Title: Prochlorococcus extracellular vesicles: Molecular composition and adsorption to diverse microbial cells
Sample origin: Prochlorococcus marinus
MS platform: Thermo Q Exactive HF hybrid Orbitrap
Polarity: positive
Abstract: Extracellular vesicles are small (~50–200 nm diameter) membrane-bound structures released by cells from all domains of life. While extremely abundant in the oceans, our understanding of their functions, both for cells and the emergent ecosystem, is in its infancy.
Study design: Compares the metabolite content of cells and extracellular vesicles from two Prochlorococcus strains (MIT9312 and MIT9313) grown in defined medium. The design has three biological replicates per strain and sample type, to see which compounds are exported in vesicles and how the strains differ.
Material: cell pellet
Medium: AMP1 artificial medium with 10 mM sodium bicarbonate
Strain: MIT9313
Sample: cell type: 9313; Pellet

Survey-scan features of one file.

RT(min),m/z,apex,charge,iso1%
13.94,286.001,1.4e5,-,-
13.94,574.331,9.2e4,-,-
13.94,226.976,6.9e4,-,-
13.95,312.041,3.7e5,-,-
13.95,364.065,2.4e5,-,-
13.95,348.967,1.8e5,1,37
13.95,325.030,1.5e5,1,28
13.95,266.006,1.4e5,-,-
13.95,285.004,1.3e5,-,-
13.95,442.883,1.1e5,-,-
13.95,287.669,9.9e4,-,-
13.95,242.977,7.7e4,-,-
13.98,540.852,9.6e4,-,-
14.00,146.980,2.6e5,-,-
14.00,404.987,2.1e5,1,36
14.00,391.284,1.2e5,-,-
14.00,357.177,9.8e4,-,-
14.00,222.008,8.3e4,-,-
14.01,94.546,2.2e5,-,-
14.01,609.863,2.1e5,1,38
14.01,472.878,1.5e5,-,-
14.01,581.865,1.2e5,-,-
14.01,683.830,7.9e4,-,-
14.01,423.899,7.1e4,-,-
14.01,397.915,6.8e4,-,-
14.03,678.887,1.4e5,-,-
14.04,535.895,3.7e5,1,35
14.04,135.024,3.4e5,-,-
14.04,367.958,2.9e5,-,-
14.04,368.943,2.9e5,-,-
14.04,584.913,2.3e5,-,-
14.04,296.972,1.6e5,-,-
14.04,232.991,1.4e5,-,-
14.04,880.489,1.3e5,1,64
14.04,765.494,1.2e5,-,-
14.04,713.888,8.8e4,-,-
14.06,461.928,6.1e5,1,33
14.06,144.982,5.9e5,-,-
14.06,481.903,5.7e5,-,-
14.06,365.011,5.5e5,-,-
14.06,575.977,3.6e5,-,-
14.06,469.918,3.6e5,-,-
14.06,711.892,3.1e5,-,-
14.06,95.044,3.1e5,-,-
14.06,460.983,2.8e5,-,-
14.06,137.983,2.3e5,-,-
14.06,700.863,2.2e5,1,33
14.06,597.959,1.8e5,-,-
14.06,815.855,1.7e5,-,-
14.06,364.013,1.6e5,-,-
14.06,249.020,1.6e5,-,-
14.06,250.026,1.5e5,-,-
14.06,345.989,1.4e5,-,-
14.06,712.953,1.2e5,-,-
14.06,711.991,1.0e5,-,-
14.06,510.846,9.4e4,-,-
14.06,135.032,8.8e4,-,-
14.06,690.971,8.0e4,-,-
14.06,369.955,8.0e4,-,-
14.06,650.500,7.6e4,-,-
14.06,409.969,6.7e4,-,-
14.07,366.909,4.0e5,-,-
14.07,511.895,3.7e5,1,29
14.07,596.897,3.4e5,-,-
14.07,252.977,3.3e5,-,-
14.07,293.991,2.4e5,-,-
14.07,336.002,2.1e5,-,-
14.07,94.546,2.1e5,-,-
14.07,115.557,1.6e5,-,-
14.07,482.966,1.5e5,-,-
14.07,814.901,1.4e5,-,-
14.07,551.873,1.4e5,-,-
14.07,448.899,1.2e5,-,-
14.07,483.898,1.1e5,-,-
14.07,179.010,1.0e5,-,-
14.07,370.939,9.3e4,-,-
14.07,335.964,9.0e4,-,-
14.07,252.965,8.7e4,-,-
14.07,279.961,8.7e4,-,-
14.07,577.973,8.2e4,-,-
14.07,724.857,7.3e4,-,-
14.07,374.932,6.8e4,-,-
14.09,262.034,6.2e5,-,-
14.09,221.008,6.2e5,-,-
14.09,292.942,5.8e5,-,-
14.09,470.882,4.4e5,1,20
14.09,699.908,3.2e5,1,11
14.09,218.975,2.9e5,-,-
14.09,395.950,2.2e5,-,-
14.09,477.906,1.6e5,1,29
14.09,598.892,1.4e5,-,-
14.09,611.860,1.3e5,-,-
14.09,625.840,9.8e4,-,-
14.09,301.028,9.5e4,-,-
14.09,826.885,9.4e4,-,-
14.09,498.862,9.2e4,-,-
14.09,817.850,8.6e4,-,-
14.09,280.958,8.5e4,-,-
14.09,766.493,8.5e4,-,-
14.09,596.997,7.1e4,-,-
14.09,655.832,7.0e4,1,48
14.11,294.975,6.9e5,1,15
14.11,407.936,4.2e5,-,-
14.11,246.028,2.5e5,-,-
14.11,626.889,1.5e5,1,30
14.11,264.031,1.2e5,-,-
14.11,321.983,1.0e5,-,-
14.11,219.187,1.0e5,-,-
14.11,583.862,8.4e4,-,-
14.12,277.103,2.6e5,-,-
14.12,223.005,9.9e4,-,-
14.12,207.005,6.6e4,-,-
14.14,270.279,2.4e5,-,-
14.14,367.971,1.6e5,-,-
14.14,115.059,8.8e4,-,-
14.15,396.914,4.1e5,-,-
14.15,203.998,3.9e5,-,-
14.15,243.026,1.6e5,-,-
14.15,398.910,1.1e5,-,-
14.15,281.920,6.6e4,-,-
14.17,278.064,1.6e5,-,-
14.17,263.036,8.6e4,-,-
14.17,542.848,6.6e4,-,-
14.18,261.037,1.6e5,-,-
14.18,585.877,1.3e5,-,-
14.18,225.015,1.2e5,-,-
14.18,127.039,9.7e4,-,-
14.20,140.011,1.3e5,-,-
14.22,204.995,4.8e5,-,-
14.22,98.985,7.8e4,-,-
14.22,183.965,7.5e4,-,-
14.23,322.946,3.3e5,1,20
14.23,363.960,2.2e5,-,-
14.23,161.970,2.0e5,-,-
14.23,500.139,1.2e5,-,-
14.23,353.937,8.4e4,-,-
14.23,422.000,8.4e4,-,-
14.23,164.093,8.4e4,-,-
14.25,263.087,5.5e5,1,11
14.25,340.081,4.6e5,1,11
14.25,338.342,3.0e5,1,23
14.25,247.025,1.5e5,-,-
14.25,499.824,7.5e4,-,-
14.26,384.934,2.0e5,-,-
14.26,276.196,1.9e5,-,-
14.28,365.958,8.4e4,-,-
14.28,364.962,7.4e4,-,-
14.28,406.984,7.2e4,-,-
14.30,292.014,5.7e5,-,-
14.30,268.014,3.9e5,-,-
14.30,251.991,9.0e4,-,-
14.31,165.071,5.0e5,-,-
14.33,142.938,7.9e4,-,-
14.34,516.851,8.9e4,-,-
14.34,324.943,7.7e4,-,-
14.34,252.151,7.6e4,-,-
14.36,312.041,3.4e5,-,-
14.36,503.294,3.1e5,1,22
14.36,223.977,1.1e5,-,-
14.36,391.094,7.8e4,-,-
14.36,385.935,6.8e4,-,-
14.37,207.073,6.9e4,-,-
14.39,386.931,8.2e4,-,-
14.39,401.869,7.0e4,-,-
14.41,284.004,5.7e5,1,29
14.41,166.046,2.0e5,-,-
14.41,242.977,9.7e4,-,-
14.42,348.967,2.4e5,1,29
14.42,327.994,1.8e5,-,-
14.42,442.883,1.5e5,1,27
14.42,603.846,6.8e4,-,-
14.46,299.981,1.4e5,-,-
14.47,224.979,4.8e5,1,13
14.49,473.964,1.3e5,-,-
14.50,282.970,3.1e5,-,-
14.50,341.994,1.0e5,-,-
14.50,474.965,6.9e4,-,-
14.53,223.945,9.0e4,-,-
14.56,283.970,9.0e4,-,-
14.56,281.936,7.1e4,-,-
14.58,475.962,7.0e4,-,-
14.60,340.960,1.4e5,-,-
14.63,108.081,7.1e4,-,-
14.69,157.109,1.2e5,-,-
14.69,173.140,1.1e5,-,-
14.71,284.967,8.3e4,-,-
14.75,225.207,1.9e5,-,-
14.77,88.088,1.0e5,-,-
14.80,94.546,1.6e5,-,-
14.80,209.052,1.1e5,-,-
14.80,183.033,8.2e4,-,-
14.80,196.017,6.7e4,-,-
14.87,476.188,7.9e4,-,-
14.90,236.052,1.1e5,-,-
14.92,154.990,1.0e5,-,-
14.92,142.119,7.3e4,-,-
14.93,606.085,2.4e5,1,20
14.93,166.082,1.0e5,-,-
14.93,444.032,8.7e4,-,-
14.96,253.016,9.4e4,-,-
14.98,195.025,1.3e5,-,-
15.01,310.009,1.1e5,-,-
15.04,94.546,1.6e5,-,-
15.06,119.082,6.1e5,-,-
15.06,128.118,2.2e5,-,-
15.06,87.092,1.6e5,-,-
15.11,143.067,7.4e4,-,-
15.12,116.082,6.1e5,-,-
15.17,411.010,9.0e4,-,-
15.18,324.015,4.6e5,-,-
15.20,308.091,2.5e5,-,-
15.25,100.087,7.1e5,1,5
15.31,94.547,1.0e5,-,-
15.39,203.150,1.6e5,-,-
15.67,279.001,1.0e5,-,-
15.67,275.091,7.7e4,-,-
15.75,744.083,8.2e4,-,-
15.89,367.094,8.0e4,-,-
16.00,297.057,4.2e5,-,-
16.00,256.030,8.5e4,-,-
16.02,114.103,4.3e5,-,-
16.02,428.037,2.5e5,-,-
16.02,113.108,2.3e5,-,-
16.02,202.180,2.1e5,-,-
16.02,131.082,2.1e5,-,-
16.02,129.102,1.8e5,-,-
16.02,169.109,1.5e5,-,-
16.02,153.113,1.5e5,-,-
16.02,117.103,1.5e5,-,-
16.02,156.113,1.3e5,-,-
16.02,101.108,1.2e5,-,-
16.02,157.109,1.1e5,-,-
16.02,452.395,1.1e5,-,-
16.02,144.113,1.0e5,-,-
16.02,259.255,1.0e5,-,-
16.02,242.223,1.0e5,-,-
16.02,155.129,1.0e5,-,-
16.02,170.129,9.4e4,-,-
16.02,272.295,8.4e4,-,-
16.02,186.124,8.2e4,-,-
16.02,224.979,7.5e4,-,-
16.02,245.201,7.1e4,-,-
16.02,120.091,7.1e4,-,-
16.08,128.954,1.8e5,-,-
16.08,648.051,8.2e4,-,-
16.14,119.082,5.1e5,-,-
16.14,298.059,8.2e4,-,-
16.16,491.033,2.5e5,1,30
16.16,299.054,6.5e4,-,-
16.22,94.546,1.5e5,-,-
16.30,126.078,7.0e4,-,-
16.39,189.160,7.2e5,1,9
16.39,133.097,7.0e4,-,-
16.54,166.071,4.4e5,-,-
16.60,165.064,2.1e5,-,-
16.62,222.058,1.5e5,-,-
16.66,138.027,1.6e5,-,-
16.68,354.978,6.6e4,-,-
16.79,556.138,2.0e5,-,-
16.81,260.172,1.4e5,-,-
16.91,165.064,2.1e5,-,-
16.91,480.940,6.6e4,-,-
16.93,224.055,7.6e4,-,-
16.95,635.128,9.0e4,-,-
16.96,130.098,2.0e5,-,-
16.99,112.062,8.3e4,-,-
17.12,199.180,7.1e4,-,-
17.18,295.978,8.5e4,-,-
17.21,100.087,3.0e5,-,-
17.21,172.083,1.9e5,-,-
17.21,158.015,8.8e4,-,-
17.23,171.149,3.4e5,-,-
17.23,87.092,2.3e5,-,-
17.23,614.162,9.9e4,-,-
17.23,137.065,7.4e4,-,-
17.26,110.009,7.8e4,-,-
17.30,115.060,6.6e4,-,-
17.32,125.045,1.3e5,-,-
17.37,238.988,2.9e5,-,-
17.45,132.113,2.2e5,-,-
17.45,242.020,1.5e5,-,-
17.46,140.004,1.3e5,-,-
17.51,321.957,6.8e4,-,-
17.54,227.018,2.7e5,-,-
17.54,254.999,7.3e4,-,-
17.55,165.064,2.4e5,-,-
17.57,237.987,7.7e5,-,-
17.57,240.022,4.8e5,-,-
17.57,194.059,3.0e5,-,-
17.57,628.909,6.9e4,-,-
17.58,179.054,6.8e5,-,-
17.58,241.019,5.6e5,-,-
17.58,87.092,4.5e5,-,-
17.58,613.160,3.9e5,-,-
17.58,206.078,3.0e5,-,-
17.58,184.075,2.6e5,-,-
17.58,314.997,2.6e5,-,-
17.58,437.997,2.5e5,-,-
17.58,498.951,2.1e5,-,-
17.58,394.007,2.1e5,1,40
17.58,454.961,1.7e5,-,-
17.58,257.933,1.6e5,-,-
17.58,270.011,1.5e5,-,-
17.58,499.952,1.3e5,-,-
17.58,500.949,1.3e5,1,45
17.58,350.017,1.3e5,-,-
17.58,438.998,1.2e5,-,-
17.58,181.052,1.2e5,-,-
17.58,183.073,1.2e5,-,-
17.58,410.971,1.2e5,-,-
17.58,542.942,1.1e5,-,-
17.58,439.994,9.6e4,-,-
17.58,179.997,9.3e4,-,-
17.58,523.896,9.2e4,-,-
17.58,626.911,8.1e4,-,-
17.58,710.880,8.0e4,-,-
17.58,359.139,7.8e4,-,-
17.58,582.920,7.4e4,-,-
17.58,627.911,7.1e4,-,-
17.58,370.991,7.1e4,-,-
17.58,280.999,6.9e4,-,-
17.58,155.118,6.9e4,-,-
17.58,543.942,6.8e4,-,-
17.58,524.897,6.6e4,-,-
17.58,583.921,6.5e4,-,-
17.60,255.098,3.0e5,-,-
17.60,167.047,1.4e5,-,-
17.63,123.055,4.5e5,-,-
17.69,314.002,2.7e5,-,-
17.69,396.971,1.1e5,-,-
17.73,124.044,6.2e5,-,-
17.80,142.054,1.2e5,-,-
17.93,269.011,4.3e5,-,-
17.96,142.052,3.3e5,-,-
17.98,156.113,9.1e4,-,-
17.99,113.108,1.5e5,-,-
18.02,126.041,1.0e5,-,-
18.10,84.012,7.2e4,-,-
18.12,456.959,1.1e5,-,-
18.12,87.075,6.7e4,-,-
18.16,104.082,3.1e5,-,-
18.19,185.026,7.3e4,-,-
18.26,130.086,4.7e5,-,-
18.26,147.113,4.5e5,1,9
18.29,84.081,1.2e5,-,-
18.35,352.980,1.3e5,-,-
18.37,251.135,1.2e5,-,-
18.46,215.093,1.3e5,-,-
18.47,189.062,1.3e5,-,-
18.52,233.980,1.3e5,-,-
18.55,167.062,8.1e4,-,-
18.57,118.065,3.4e5,-,-
18.58,365.947,6.9e4,-,-
18.60,153.033,3.5e5,-,-
18.60,318.112,1.6e5,-,-
18.60,152.039,1.1e5,-,-
18.62,455.962,1.0e5,-,-
18.66,128.093,6.6e4,-,-
18.68,240.986,8.8e4,-,-
18.69,120.102,9.1e4,-,-
18.77,88.051,2.4e5,-,-
18.79,127.098,2.0e5,-,-
18.88,239.985,2.9e5,-,-
18.88,165.064,2.1e5,-,-
18.91,193.063,2.3e5,-,-
18.91,209.026,9.0e4,-,-
18.93,273.996,7.6e4,-,-
18.94,238.115,1.0e5,-,-
19.00,118.098,8.5e4,-,-
19.05,244.264,3.8e5,-,-
19.05,391.285,3.0e5,-,-
19.05,149.024,1.4e5,-,-
19.05,438.379,1.2e5,-,-
19.05,228.196,9.1e4,-,-
19.05,339.345,7.5e4,-,-
19.05,225.196,6.6e4,-,-
19.07,82.014,4.8e5,-,-
19.10,271.008,1.4e5,-,-
19.13,94.547,1.0e5,-,-
19.13,100.025,8.5e4,-,-
19.14,244.191,1.7e5,-,-
19.26,210.072,1.1e5,-,-
19.26,243.016,7.9e4,-,-
19.30,145.108,1.4e5,-,-
19.33,528.354,1.0e5,-,-
19.38,169.046,1.8e5,-,-
19.40,226.180,3.9e5,-,-
19.40,244.191,2.4e5,-,-
19.40,212.165,1.2e5,-,-
19.40,198.185,9.0e4,-,-
19.48,244.264,1.7e5,-,-
19.48,438.379,9.0e4,-,-
19.48,115.123,7.4e4,-,-
19.49,124.038,1.2e5,-,-
19.52,344.228,8.7e4,-,-
19.54,231.983,4.2e5,-,-
19.54,195.032,7.0e4,-,-
19.55,83.015,7.0e4,-,-
19.57,114.103,5.4e5,-,-
19.58,126.078,8.9e4,-,-
